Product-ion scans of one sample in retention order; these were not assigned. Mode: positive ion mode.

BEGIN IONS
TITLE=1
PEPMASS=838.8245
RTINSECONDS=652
226.9507 100
566.8885 51
430.9152 42
702.8659 40
498.9035 28
771.4772 16
362.9224 16
634.8784 16
158.9630 14
294.9336 13
456.3158 11
703.8599 11
178.1128 11
770.8572 11
820.0222 11
527.9636 11
621.9280 10
771.8616 10
252.1623 10
396.2669 10
413.2841 10
273.1765 10
END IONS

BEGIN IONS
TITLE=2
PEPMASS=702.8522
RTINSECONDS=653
430.9129 100
226.9502 55
362.9266 44
498.9019 20
431.9171 19
158.9648 17
566.8895 16
265.9640 12
271.0790 12
275.1670 9
500.8990 9
578.4467 8
699.5303 8
699.3945 8
409.3485 7
583.3923 7
205.1517 7
631.4743 7
395.7520 7
264.1275 7
269.2053 7
417.7509 7
END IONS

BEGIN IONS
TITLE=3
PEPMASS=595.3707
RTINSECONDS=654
525.2872 100
226.9541 40
158.9650 39
593.3643 38
362.9319 36
388.8521 33
294.9408 31
455.3042 30
430.9218 30
320.8639 24
310.3095 21
216.9210 20
456.8332 20
183.1064 20
174.9185 19
392.8984 19
593.4398 19
375.2035 18
417.2708 18
531.0228 18
534.6292 18
243.9435 18
END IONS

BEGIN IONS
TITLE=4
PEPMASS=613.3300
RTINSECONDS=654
226.9497 100
610.3939 69
611.3132 61
184.8936 56
543.7891 43
610.1838 42
303.2101 40
588.8950 38
404.9309 37
314.1722 36
341.7906 36
415.2608 35
609.4153 35
254.2810 35
247.0463 33
284.3243 33
200.1088 32
352.8511 32
610.5609 32
320.8715 31
379.9294 31
441.3098 31
END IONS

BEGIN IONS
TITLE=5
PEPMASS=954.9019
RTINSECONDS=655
522.5982 100
523.5977 69
226.9501 36
438.5011 23
362.9254 18
158.1119 12
950.7108 11
368.2504 10
524.5964 10
508.7199 10
430.9162 9
647.5699 9
699.4814 9
337.9344 9
563.8207 9
741.9061 9
482.7549 9
485.3683 9
619.8845 9
482.8285 8
352.8997 8
714.7979 8
END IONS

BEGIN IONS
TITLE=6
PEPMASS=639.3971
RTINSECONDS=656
639.4062 100
569.3178 13
158.9635 12
637.3915 12
570.3190 9
226.9521 9
362.9250 8
486.3072 7
362.9834 6
566.9109 6
243.1483 6
269.3053 6
636.4274 6
553.2844 6
391.3653 6
499.8526 6
362.8621 5
545.3823 5
636.4905 5
637.3391 5
636.6820 5
155.0709 5
END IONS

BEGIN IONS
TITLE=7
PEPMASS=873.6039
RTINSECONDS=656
438.5027 100
455.3130 59
441.2923 55
456.3160 28
439.5051 27
226.9530 26
362.9303 23
430.9114 18
158.9650 16
566.8932 16
871.6646 15
442.3036 14
634.8765 14
455.2704 14
673.8873 13
569.6960 13
265.9781 12
537.8992 11
498.8919 10
669.0063 10
227.0860 10
871.0962 10
END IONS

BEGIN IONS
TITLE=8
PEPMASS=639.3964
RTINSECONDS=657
639.4055 100
226.9497 23
283.2672 21
569.3134 16
636.4018 10
637.4901 10
395.2255 10
570.3148 10
158.9652 9
363.2147 8
499.2476 8
546.5820 8
619.8944 8
508.1858 8
362.9263 8
469.9200 8
619.6268 8
197.0880 7
235.1340 7
488.2402 7
122.0936 7
268.9787 7
END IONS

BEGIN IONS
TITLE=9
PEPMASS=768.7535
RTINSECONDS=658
226.9507 100
566.8901 38
498.9078 27
362.9301 26
634.8825 23
702.8635 20
430.9160 20
294.9398 20
765.5446 17
766.5388 14
455.3184 13
381.2300 12
381.9065 12
506.3434 12
365.8672 11
626.4178 11
324.2279 11
158.9650 11
295.2025 11
533.3506 11
455.1684 10
607.4011 10
END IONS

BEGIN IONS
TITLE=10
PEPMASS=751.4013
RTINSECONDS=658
709.3807 100
711.3788 46
226.9501 29
712.3782 23
710.3821 23
747.8455 20
749.5093 13
695.3464 11
749.4322 10
713.3760 10
466.4818 8
249.1341 8
338.7251 8
654.3184 8
480.9017 7
685.9874 7
390.2636 7
503.2271 7
155.1106 7
226.1512 7
619.8300 7
219.1869 7
END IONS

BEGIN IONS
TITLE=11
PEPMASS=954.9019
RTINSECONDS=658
522.5981 100
523.5997 50
524.6002 17
438.4921 17
158.9643 15
226.9493 13
822.8798 11
678.9008 11
523.5231 11
285.3387 11
540.8969 11
175.1370 10
744.9938 10
216.0659 10
660.7847 10
433.2938 10
542.9493 10
634.8696 10
838.8471 10
888.7900 10
431.0182 9
680.9559 9
END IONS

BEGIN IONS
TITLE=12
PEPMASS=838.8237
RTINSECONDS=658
226.9502 100
566.8875 74
702.8600 66
430.9142 49
634.8716 28
362.9280 21
498.8932 17
227.9554 16
438.4890 16
158.9665 15
770.8508 15
534.3619 12
703.8597 12
175.1316 11
265.9904 10
575.8831 10
836.5197 10
549.8623 10
632.8547 10
537.9258 10
567.8930 10
574.3939 10
END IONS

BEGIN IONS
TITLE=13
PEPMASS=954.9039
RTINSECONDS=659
522.5963 100
523.5981 40
226.9514 24
524.6049 12
158.9652 10
430.9171 9
362.9234 6
498.9093 6
536.6279 5
456.3206 5
720.4969 4
90.9767 4
941.3561 4
243.1543 4
268.9637 4
437.8585 4
469.9181 4
536.5956 4
598.3844 4
441.3084 4
593.3994 4
542.0913 3
END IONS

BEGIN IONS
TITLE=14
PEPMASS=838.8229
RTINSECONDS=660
226.9507 100
566.8893 50
702.8597 40
567.8958 19
430.9128 18
362.9229 17
157.0998 14
227.9532 14
772.4939 13
441.2952 13
265.9611 13
631.8174 12
634.8655 12
498.8963 12
294.9354 11
437.9583 11
377.9294 11
468.5426 11
320.8656 11
363.9332 11
707.5045 10
316.2001 10
END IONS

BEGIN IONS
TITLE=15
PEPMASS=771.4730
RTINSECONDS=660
226.9503 100
158.9625 50
498.9001 45
430.9093 36
566.8912 32
362.9296 29
768.4968 16
383.9313 15
588.3921 15
281.8493 15
444.3080 14
703.8816 14
341.1466 14
510.0130 14
753.4807 14
760.0070 14
178.1019 14
200.9541 13
336.9286 13
651.4191 13
228.9611 13
551.3613 13
END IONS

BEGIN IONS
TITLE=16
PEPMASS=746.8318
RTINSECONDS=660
709.3757 100
226.9510 21
710.3834 17
648.9323 15
533.3408 14
743.4404 13
367.8911 13
503.8184 13
744.8325 13
732.4109 13
363.9278 12
292.2176 12
454.2979 12
446.7699 12
547.3541 11
563.8531 11
605.3862 11
677.9358 11
731.9693 11
732.7341 11
200.9456 11
493.3058 11
END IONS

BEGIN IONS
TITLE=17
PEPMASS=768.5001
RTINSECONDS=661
226.9512 100
362.9234 36
430.9126 33
634.8732 33
498.8974 32
702.8572 28
158.9627 23
566.8911 23
483.7730 18
614.0701 18
265.8183 16
595.1607 14
480.5222 14
546.8467 14
91.0678 14
765.6414 14
165.0944 13
460.3033 13
554.8859 13
566.0386 13
571.9446 12
461.2987 12
END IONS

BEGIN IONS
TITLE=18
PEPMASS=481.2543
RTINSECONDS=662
441.2982 100
442.3022 34
479.3580 29
478.3116 23
479.4150 17
478.3841 17
315.1504 17
311.2021 14
461.2697 14
479.2404 14
276.2312 13
243.9436 12
344.0317 12
475.2970 12
127.1459 12
107.9691 12
159.9669 12
280.8950 12
479.2943 12
166.0900 11
477.1603 11
226.9457 11
END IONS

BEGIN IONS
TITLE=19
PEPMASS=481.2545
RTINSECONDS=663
481.2610 100
441.2934 31
479.3455 8
479.2389 8
344.9406 6
188.1065 6
217.1089 6
240.2709 6
265.9682 6
434.2934 6
163.1773 6
282.3079 5
313.2209 5
441.3898 5
478.1523 5
313.1011 5
190.9011 5
256.2662 5
317.1677 5
311.1777 5
474.2910 5
165.0871 5
END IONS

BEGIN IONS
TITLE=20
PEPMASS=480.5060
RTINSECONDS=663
480.5132 100
441.3008 16
256.2632 13
442.2956 7
141.1616 4
327.2817 4
478.2321 4
227.2602 4
141.1261 4
435.0693 4
434.0736 4
477.2243 4
121.0667 3
343.2644 3
166.0885 3
424.2730 3
413.2602 3
434.3293 3
478.2695 3
270.9968 3
326.2959 3
312.3268 3
END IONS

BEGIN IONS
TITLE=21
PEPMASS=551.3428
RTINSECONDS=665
226.9535 100
549.3407 85
481.2622 63
482.2745 48
188.0637 44
199.0992 42
519.3463 42
122.0936 42
483.1782 40
197.9747 39
548.6497 37
287.1401 35
465.2230 33
485.6663 33
464.5198 32
171.0651 31
454.9602 31
548.8688 31
549.4048 31
156.0762 30
170.0903 30
305.1538 30
END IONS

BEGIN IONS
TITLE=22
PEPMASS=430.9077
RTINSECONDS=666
226.9514 100
158.9638 26
429.3201 23
429.2798 21
149.0225 15
294.9436 12
428.3024 11
415.2587 11
311.3002 9
312.2983 9
227.9594 9
265.1441 8
141.1651 8
320.8510 7
428.2378 7
346.1648 7
141.0149 6
127.1390 6
197.9692 6
159.9667 6
187.9180 6
261.1278 6
END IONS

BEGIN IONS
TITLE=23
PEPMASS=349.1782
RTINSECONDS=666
349.1833 100
347.1283 6
155.0685 5
347.1670 4
60.8859 4
347.2649 4
315.2032 3
207.0546 3
END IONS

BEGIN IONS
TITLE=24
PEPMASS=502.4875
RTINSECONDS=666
437.2325 100
500.5214 99
388.8548 75
184.8865 55
226.9504 54
438.2390 48
499.2387 44
320.8647 40
363.9320 37
301.1722 35
399.2359 35
241.1136 35
457.2752 33
297.0794 33
158.9652 32
266.9718 30
197.8963 28
299.0105 28
458.9393 28
368.9955 28
415.2500 28
401.3543 27
END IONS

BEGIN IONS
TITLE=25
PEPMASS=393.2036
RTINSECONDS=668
393.2085 100
226.9505 12
391.2262 6
243.8597 5
390.3289 4
391.1945 4
323.2577 4
158.9678 4
253.1969 4
325.0637 3
377.3253 3
END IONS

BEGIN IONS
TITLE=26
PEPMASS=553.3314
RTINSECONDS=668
497.2786 100
498.2807 47
551.3555 26
441.2157 15
499.2865 15
550.6305 6
254.2913 5
465.2508 5
442.2149 5
483.2538 4
534.5599 4
284.9188 4
464.5262 4
122.1052 3
267.0923 3
502.5040 3
211.1154 3
309.1235 3
282.3178 3
550.3859 3
132.9904 3
186.1054 3
END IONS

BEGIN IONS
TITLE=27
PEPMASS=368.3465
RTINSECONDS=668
282.3162 100
308.3329 34
326.3404 32
283.3173 25
327.3497 17
309.3375 15
328.3445 11
366.1433 11
209.7642 9
184.8937 9
101.0661 8
298.1715 8
268.3004 8
352.1414 8
130.0824 7
366.3745 7
147.1183 7
301.1669 7
303.1133 7
324.8951 6
325.3185 6
329.1854 6
END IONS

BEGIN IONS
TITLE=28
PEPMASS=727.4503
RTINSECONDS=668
727.4609 100
685.4434 11
226.9479 10
320.8680 6
613.9035 6
253.8722 6
634.1732 6
264.2020 6
393.2499 6
469.3408 6
157.1050 6
310.9283 6
627.5496 6
478.2956 5
635.5472 5
124.9983 5
158.9632 5
257.8290 5
524.8172 5
309.1760 5
489.4111 5
218.8984 5
END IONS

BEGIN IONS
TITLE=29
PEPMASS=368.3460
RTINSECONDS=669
368.3512 100
282.3156 79
326.3420 65
308.3325 14
327.3442 12
309.3308 11
312.3292 11
284.3192 10
283.3148 10
301.1757 7
326.2847 6
300.9650 5
320.8636 5
202.0448 5
144.1017 5
298.3156 5
355.0791 5
224.1086 5
129.0537 4
353.1764 4
131.0830 4
328.3443 4
END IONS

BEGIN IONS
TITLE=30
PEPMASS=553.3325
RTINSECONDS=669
497.2772 100
498.2835 64
551.3521 59
441.2155 23
500.2754 10
550.6177 9
551.6301 8
442.2232 8
158.9614 7
357.1636 6
433.2400 6
140.9629 6
499.2853 6
108.0793 6
215.0840 6
259.1087 6
149.0169 6
492.4049 6
200.0975 5
491.1338 5
282.3243 5
506.3300 5
END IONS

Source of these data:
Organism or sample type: Cyanobacteria
MS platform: maXis
Preparation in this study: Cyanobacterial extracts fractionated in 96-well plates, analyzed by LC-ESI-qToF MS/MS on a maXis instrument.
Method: LC-ESI-qToF MS/MS, maXis
Project: Cyanobacteria
MassIVE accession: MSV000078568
